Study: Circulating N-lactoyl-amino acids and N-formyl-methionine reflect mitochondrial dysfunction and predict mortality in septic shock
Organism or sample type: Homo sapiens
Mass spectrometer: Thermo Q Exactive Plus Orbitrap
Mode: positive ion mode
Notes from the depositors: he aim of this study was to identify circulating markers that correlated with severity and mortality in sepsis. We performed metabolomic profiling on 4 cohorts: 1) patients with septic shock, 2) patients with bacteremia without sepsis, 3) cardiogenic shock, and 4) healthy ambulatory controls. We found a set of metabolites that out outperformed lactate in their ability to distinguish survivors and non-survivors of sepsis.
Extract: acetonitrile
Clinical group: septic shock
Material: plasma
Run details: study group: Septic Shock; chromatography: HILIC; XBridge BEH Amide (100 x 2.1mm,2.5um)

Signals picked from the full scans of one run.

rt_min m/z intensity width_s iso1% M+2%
4.80 91.054 1.3e6 7 9 -
4.80 483.172 1.2e6 8 19 -
4.82 138.055 4.4e7 4 9 -
4.82 72.081 5.0e6 4 - -
4.82 490.174 2.8e6 6 24 3
4.82 512.156 1.4e6 6 24 -
4.84 246.108 3.0e6 6 8 -
4.84 180.049 1.9e6 9 7 -
4.86 148.097 6.1e6 6 6 -
4.88 72.081 3.4e7 6 4 -
4.88 155.081 4.3e6 6 7 -
4.88 188.103 2.6e6 7 7 -
4.90 520.217 6.1e6 7 28 6
4.90 212.103 3.8e6 6 10 -
4.90 430.126 1.4e6 6 23 31
4.90 114.066 1.3e6 14 - -
4.92 126.022 2.6e7 7 2 4
4.92 160.097 2.0e7 5 7 -
4.92 506.202 7.3e6 5 28 5
4.92 104.071 3.8e6 4 - -
4.92 148.004 2.2e6 9 - -
4.94 86.096 1.1e7 6 6 -
4.96 171.076 1.5e7 7 7 -
4.98 207.142 8.8e7 7 9 1
4.98 104.071 1.5e7 7 4 -
4.98 130.086 4.0e6 4 - -
4.98 169.986 1.5e6 13 - -
4.98 226.105 1.3e6 7 9 -
5.00 204.123 2.1e8 7 9 1
5.00 146.081 3.9e6 8 7 -
5.00 85.028 2.5e6 7 5 -
5.01 229.154 5.7e7 7 11 1
5.03 137.071 2.9e6 9 - -
5.03 95.060 2.7e6 6 7 -
5.03 116.066 2.3e6 5 - -
5.03 233.063 1.6e6 7 11 -
5.03 138.052 1.3e6 3 - -
5.03 219.026 1.2e6 19 7 -
5.03 140.068 1.2e6 6 - -
5.05 130.086 1.4e7 7 6 -
5.05 212.103 2.5e6 6 - -
5.05 467.177 1.7e6 7 30 -
5.05 84.081 1.4e6 6 6 -
5.07 116.071 4.9e8 7 0 -
5.07 205.068 6.5e7 7 6 1
5.07 117.074 2.8e7 7 2 -
5.07 453.161 1.1e7 6 22 3
5.07 70.065 1.1e7 8 8 -
5.07 481.132 3.4e6 16 18 -
5.07 199.069 2.1e6 6 - -
5.07 288.084 1.4e6 6 15 -
5.09 203.052 7.8e7 15 6 2
5.09 209.073 3.4e7 14 - -
5.09 241.154 5.1e6 7 12 -
5.09 244.079 4.5e6 13 - -
5.09 430.126 3.5e6 6 18 29
5.09 186.112 2.6e6 10 9 -
5.09 241.070 2.5e6 16 19 -
5.09 208.069 2.3e6 14 - -
5.09 173.092 2.1e6 7 7 5
5.09 250.099 2.1e6 13 - -
5.09 72.081 1.7e6 13 - -
5.09 182.048 1.5e6 7 - -
5.11 182.081 4.6e6 13 14 -
5.11 274.068 2.2e6 6 12 -
5.11 261.088 2.0e6 6 - -
5.11 174.124 1.8e6 7 - -
5.11 408.095 1.7e6 5 20 -
5.13 141.066 8.8e7 6 7 -
5.13 148.097 1.1e7 9 7 -
5.13 198.087 2.4e6 6 10 -
5.13 252.086 1.6e6 6 12 -
5.13 239.106 1.3e6 7 - -
5.15 157.061 1.2e7 14 7 1
5.15 282.119 1.1e7 7 13 1
5.15 268.154 9.0e6 7 15 -
5.15 248.149 5.8e6 6 13 -
5.15 147.047 5.0e6 6 5 4
5.15 164.074 3.5e6 6 11 5
5.15 188.128 1.3e6 8 - -
5.17 432.047 3.0e7 7 16 64
5.17 418.126 1.4e7 7 20 31
5.17 204.134 7.6e6 7 9 -
5.17 436.040 2.9e6 7 16 -
5.17 204.118 2.4e6 10 - -
5.17 318.131 2.0e6 6 - -
5.17 256.014 1.3e6 7 - -
5.19 247.092 5.2e7 6 9 1
5.19 414.053 2.5e7 6 15 8
5.19 104.071 8.8e6 3 14 -
5.19 198.097 5.3e6 10 6 1
5.19 312.111 4.7e6 6 11 -
5.19 370.063 2.9e6 6 14 -
5.19 180.086 2.8e6 12 8 -
5.19 336.111 1.9e6 5 15 -
5.19 358.093 1.8e6 6 16 -
5.19 186.107 1.4e6 9 5 -
5.21 143.081 3.6e6 7 8 -
5.23 246.079 1.7e7 6 7 5
5.23 416.110 1.1e7 6 19 29
5.23 402.053 2.8e6 7 12 8
5.23 138.091 2.3e6 6 7 -
5.23 132.065 1.2e6 6 - -
5.25 230.096 2.6e6 6 8 -
5.25 344.134 2.0e6 6 17 -
5.25 286.119 1.4e6 6 - -
5.27 162.112 1.5e7 6 7 -
5.27 434.121 6.5e6 6 22 31
5.27 106.086 3.5e6 6 4 -
5.27 146.092 3.2e6 7 4 -
5.27 127.050 2.0e6 6 5 -
5.27 438.092 1.7e6 6 21 29
5.27 366.116 1.6e6 6 14 -
5.27 492.186 1.3e6 6 24 -
5.27 132.077 1.3e6 6 - -
5.27 252.077 1.3e6 6 - -
5.27 413.141 1.3e6 5 - -
5.27 353.084 1.3e6 5 - -
5.29 269.124 1.5e7 6 12 1
5.29 280.139 4.9e6 5 11 -
5.29 302.121 4.1e6 6 12 -
5.29 263.074 3.0e6 7 8 -
5.29 286.159 2.0e6 5 - -
5.29 308.141 1.7e6 6 6 -
5.29 114.066 1.4e6 27 - -
5.31 114.091 1.6e6 11 7 -
5.33 131.118 4.0e6 8 6 -
5.33 90.055 2.1e6 4 - -
5.33 122.081 2.0e6 19 - -
5.33 417.198 1.4e6 6 16 -
5.35 148.043 2.0e6 6 - -
5.37 143.082 5.2e6 5 6 -
5.39 453.161 1.9e6 4 - -
5.41 181.037 1.7e6 5 - -
5.41 160.901 1.5e6 6 - -
5.43 94.930 2.1e7 5 - -
5.43 156.042 2.2e6 7 - -
5.47 330.818 1.3e6 16 - -
5.49 136.940 2.5e8 14 2 15
5.49 234.917 1.2e8 10 4 22
5.49 332.894 9.8e7 10 6 29
5.49 176.875 6.8e7 16 1 21
5.49 430.871 1.7e7 9 9 36
5.49 528.848 1.5e7 7 12 46
5.49 290.883 1.2e7 12 5 28
5.49 626.824 1.1e7 6 14 46
5.49 372.829 6.9e6 10 5 34
5.49 470.806 3.3e6 9 8 42
5.49 192.906 3.0e6 14 - -
5.49 336.890 3.0e6 10 6 4
5.49 666.759 2.7e6 7 24 51
5.49 724.801 2.5e6 6 15 65
5.49 119.925 2.4e6 15 - -
5.49 316.920 2.1e6 9 - -
5.49 238.913 2.0e6 10 - -
5.49 274.852 1.8e6 16 - -
5.49 568.783 1.7e6 9 12 45
5.49 140.936 1.5e6 7 - -
5.49 764.736 1.5e6 7 28 67
5.49 628.802 1.4e6 7 10 47
5.49 334.873 1.4e6 13 - -
5.49 122.924 1.3e6 15 - -
5.49 318.878 1.3e6 9 11 32
5.50 96.928 4.2e6 17 - -
5.52 557.874 1.5e6 7 16 51
5.52 655.851 1.4e6 6 - -
5.54 168.977 4.0e7 6 - -
5.54 165.967 2.8e7 7 4 14
5.54 93.065 1.3e7 6 - -
5.54 364.930 9.2e6 7 4 26
5.54 266.954 7.9e6 7 2 20
5.54 90.055 7.8e6 6 5 3
5.54 361.920 6.4e6 7 10 27
5.54 170.975 5.9e6 7 - -
5.54 263.944 5.2e6 7 5 19
5.54 560.884 2.3e6 7 7 39
5.54 462.907 2.2e6 7 - -
5.54 658.861 2.0e6 7 9 42
5.54 295.980 1.7e6 5 - -
5.54 393.957 1.6e6 5 - -
5.54 459.897 1.5e6 7 11 38
5.54 322.920 1.4e6 6 - -
5.56 94.930 2.7e7 10 - -
5.56 246.004 2.1e6 6 7 13
5.56 140.936 1.3e6 8 - -
5.56 136.936 1.2e6 5 - -
5.58 170.033 1.4e7 6 4 7
5.58 132.077 1.3e7 7 4 -
5.58 207.988 9.1e6 6 4 13
5.58 173.051 4.2e6 6 4 7
5.58 135.096 3.7e6 7 4 -
5.58 211.007 2.5e6 6 - -
5.58 305.965 1.7e6 6 - -
5.58 193.037 1.3e6 5 - -
5.60 137.943 4.0e6 5 - -
5.62 182.058 1.2e6 6 - -
5.64 209.125 1.5e8 6 6 7
5.64 94.930 2.6e7 5 - -
5.64 114.032 1.4e7 6 4 7
5.64 140.995 7.7e6 6 4 7
5.64 307.101 2.8e6 6 - -
5.64 208.118 1.5e6 6 - -
5.64 405.078 1.3e6 5 - -
5.66 200.068 4.5e7 6 8 7
5.66 76.076 6.4e6 7 3 -
5.66 379.286 3.6e6 5 - -
5.66 195.977 2.9e6 6 - -
5.66 370.230 2.4e6 5 - -
5.66 203.087 2.2e6 6 9 8
5.66 102.055 1.3e6 5 - -
5.68 171.169 2.2e8 6 7 1
5.68 102.091 1.0e7 5 - -
5.68 120.065 6.2e6 6 5 -
5.68 151.144 3.2e6 5 - -
5.68 341.330 1.9e6 5 8 -
5.68 332.274 1.5e6 5 - -
5.68 170.092 1.5e6 13 18 -
5.70 162.112 9.6e7 6 8 -
5.70 177.160 1.3e7 5 - -
5.70 129.066 1.3e7 4 6 -
5.70 165.131 4.4e6 5 8 -
5.70 160.901 4.2e6 4 - -
5.70 170.163 2.4e6 5 - -
5.70 317.056 1.7e6 5 - -
5.70 132.102 1.3e6 5 - -
5.72 102.091 6.8e7 5 5 -
5.72 203.175 2.6e7 5 10 -
5.72 84.081 7.0e6 6 6 -
5.72 300.946 6.0e6 3 - -
5.72 218.943 5.9e6 5 - -
5.72 78.956 3.4e6 5 - -
5.72 151.048 2.0e6 5 - -
5.72 189.003 1.7e6 5 - -
5.72 180.003 1.3e6 5 - -
5.72 162.899 1.3e6 4 - -
5.74 284.972 3.4e7 5 7 6
5.74 124.073 3.4e7 8 5 -
5.74 140.047 1.7e7 5 6 7
5.74 193.151 1.6e7 5 6 -
5.74 202.969 1.3e7 5 - -
5.74 120.966 1.1e7 5 - -
5.74 366.975 1.0e7 7 9 8
5.74 191.114 8.6e6 5 6 5
5.74 184.094 6.2e6 5 - -
5.74 173.030 5.5e6 3 - -
5.74 308.933 4.5e6 3 - -
5.74 164.029 3.1e6 5 - -
5.74 275.154 2.8e6 5 - -
5.74 390.936 2.0e6 3 - -
5.74 98.058 1.7e6 5 - -
5.74 554.942 1.6e6 5 - -
5.74 472.939 1.5e6 5 - -
5.74 165.100 1.4e6 7 - -
5.76 120.003 7.6e6 7 - -
5.76 448.978 6.8e6 7 9 6
5.76 225.157 3.7e6 6 12 -
5.76 175.140 3.2e6 7 - -
5.76 530.981 2.9e6 9 14 -
5.76 612.984 1.6e6 10 - -
5.78 286.016 5.9e6 7 5 -
5.78 284.009 4.9e6 6 9 -
5.78 450.022 1.5e6 6 - -
5.78 532.024 1.5e6 6 - -
5.78 368.019 1.4e6 6 - -
5.78 448.015 1.2e6 6 - -
5.79 104.992 3.4e8 8 - -
5.81 186.995 2.2e8 36 4 -
5.81 679.013 1.9e7 18 18 4
5.81 146.019 1.3e7 22 4 -
5.81 761.016 1.1e7 16 20 5
5.81 352.004 1.0e7 33 - -
5.81 843.019 7.0e6 16 23 7
5.81 271.002 5.4e6 33 - -
5.81 323.032 4.9e6 7 10 -
5.81 254.982 4.1e6 33 8 -
5.81 268.987 3.1e6 33 - -
5.81 649.992 3.1e6 15 17 -
5.81 405.035 3.0e6 6 12 -
5.81 269.014 2.6e6 8 7 -
5.81 517.012 2.0e6 18 - -
5.83 241.029 8.8e6 7 7 -
5.83 487.038 1.5e6 7 - -
5.85 772.996 1.4e6 15 - -
5.87 104.992 3.2e8 16 3 1
5.87 567.989 6.3e6 17 12 -
5.87 608.991 3.9e6 17 19 -
5.87 925.022 3.6e6 15 24 10
5.87 268.983 3.1e6 33 - -
5.87 435.009 2.5e6 22 - -
5.87 229.155 2.4e6 7 - -
5.87 186.986 1.6e6 32 - -
5.89 690.993 2.5e6 15 - -
5.89 731.995 1.9e6 16 - -
5.89 251.136 1.5e6 6 - -
5.91 191.040 2.9e7 6 6 -
5.91 169.058 1.5e7 6 5 -
5.91 147.076 9.5e6 6 4 -
5.91 355.046 9.5e6 6 8 -
5.91 273.043 7.7e6 6 7 -
5.91 130.050 6.8e6 5 7 -
5.91 437.049 4.4e6 7 15 -
5.91 519.052 4.4e6 7 13 -
5.91 601.055 3.6e6 7 21 -
5.91 295.025 2.3e6 6 - -
5.91 379.007 1.9e6 6 - -
5.91 151.048 1.8e6 7 - -
5.91 683.058 1.7e6 6 27 -
5.91 152.032 1.4e6 6 - -
5.91 213.022 1.4e6 7 - -
5.91 765.061 1.3e6 6 - -
5.91 84.044 1.2e6 8 - -
5.95 282.043 1.3e6 9 - -
5.97 200.040 3.6e6 8 8 -
5.97 156.077 3.3e6 10 8 -
5.97 178.059 3.3e6 9 - -
5.97 104.989 2.6e6 21 - -
5.99 153.024 7.2e6 7 - -
5.99 150.014 2.6e6 8 - -
5.99 317.030 2.5e6 7 - -
5.99 235.027 1.3e6 7 - -
5.99 109.060 1.3e6 7 - -
5.99 187.004 1.3e6 25 - -
6.01 104.107 5.1e6 6 - -
6.01 177.024 3.0e6 7 - -
6.02 105.996 6.7e6 6 - -
6.02 280.092 2.4e6 6 - -
6.04 146.117 2.4e6 7 - -
6.10 192.024 2.3e6 6 - -
6.10 170.092 2.0e6 6 - -
6.10 214.006 2.0e6 6 - -
6.10 148.060 1.3e6 6 - -
6.12 128.953 1.3e8 37 - -
6.12 316.920 3.5e6 24 5 -
6.12 210.956 2.4e6 25 - -
6.12 220.067 1.9e6 6 - -
6.12 198.085 1.7e6 6 - -
6.12 106.996 1.6e6 14 - -
6.12 376.941 1.5e6 28 10 -
6.14 250.949 1.1e7 28 4 -
6.14 160.133 2.1e6 6 - -
6.20 332.952 5.6e6 28 6 -
6.20 562.929 4.4e6 22 11 4
6.20 480.926 4.0e6 23 8 -
6.20 496.958 3.2e6 28 - -
6.20 808.938 3.2e6 22 - -
6.20 550.949 3.0e6 21 9 -
6.20 414.955 2.6e6 31 - -
6.20 104.996 2.6e6 15 - -
6.22 472.997 2.2e6 32 15 -
6.22 186.988 1.4e6 18 - -
6.22 603.931 1.4e6 16 12 -
6.22 767.937 1.3e6 18 17 -
6.24 268.998 4.6e8 33 7 -
6.24 104.992 3.4e8 15 - -
6.24 351.001 1.2e8 33 - -
6.24 433.004 9.8e7 33 11 -
6.24 515.007 6.3e7 11 13 -
6.24 292.959 6.0e7 34 5 2
6.24 597.010 3.4e7 9 15 4
6.24 374.962 3.0e7 32 8 2
6.24 538.968 2.7e7 13 10 3
6.24 456.965 2.4e7 32 10 3
6.24 620.971 1.9e7 11 15 3
6.24 702.974 1.3e7 11 15 4
6.24 146.019 1.2e7 14 - -
6.24 761.016 1.1e7 9 - -
6.24 784.977 9.9e6 10 20 3
6.24 567.989 7.7e6 7 - -
6.24 843.019 6.7e6 8 - -
6.24 526.988 6.7e6 8 10 -
6.24 579.970 5.9e6 9 10 -
6.24 866.980 5.7e6 9 24 -
6.24 497.967 5.2e6 10 6 -
6.24 644.932 5.0e6 22 14 3
6.24 608.990 4.5e6 7 - -
6.24 649.992 3.9e6 7 - -
6.24 661.973 3.4e6 8 13 -
6.24 925.022 3.2e6 7 28 8
6.24 690.993 3.1e6 6 11 -
6.24 948.983 2.9e6 9 31 -
6.24 509.947 2.8e6 23 - -
6.24 632.952 2.7e6 23 11 -
6.24 743.975 2.5e6 8 19 -
6.24 673.953 2.5e6 13 20 -
6.24 591.950 2.4e6 23 12 -
6.24 714.955 2.4e6 10 - -
6.24 353.005 2.2e6 33 - -
6.24 568.491 2.0e6 9 - -
6.24 731.995 1.9e6 7 51 -
6.24 390.993 1.9e6 31 9 -
6.24 527.489 1.8e6 7 38 -
6.24 796.958 1.6e6 10 - -
6.24 685.934 1.6e6 18 - -
6.24 540.947 1.6e6 30 12 -
6.24 539.470 1.5e6 10 - -
6.24 485.986 1.5e6 8 - -
6.24 609.492 1.5e6 7 - -
6.24 622.950 1.5e6 28 15 -
6.24 772.996 1.4e6 7 - -
6.24 837.959 1.4e6 8 21 -
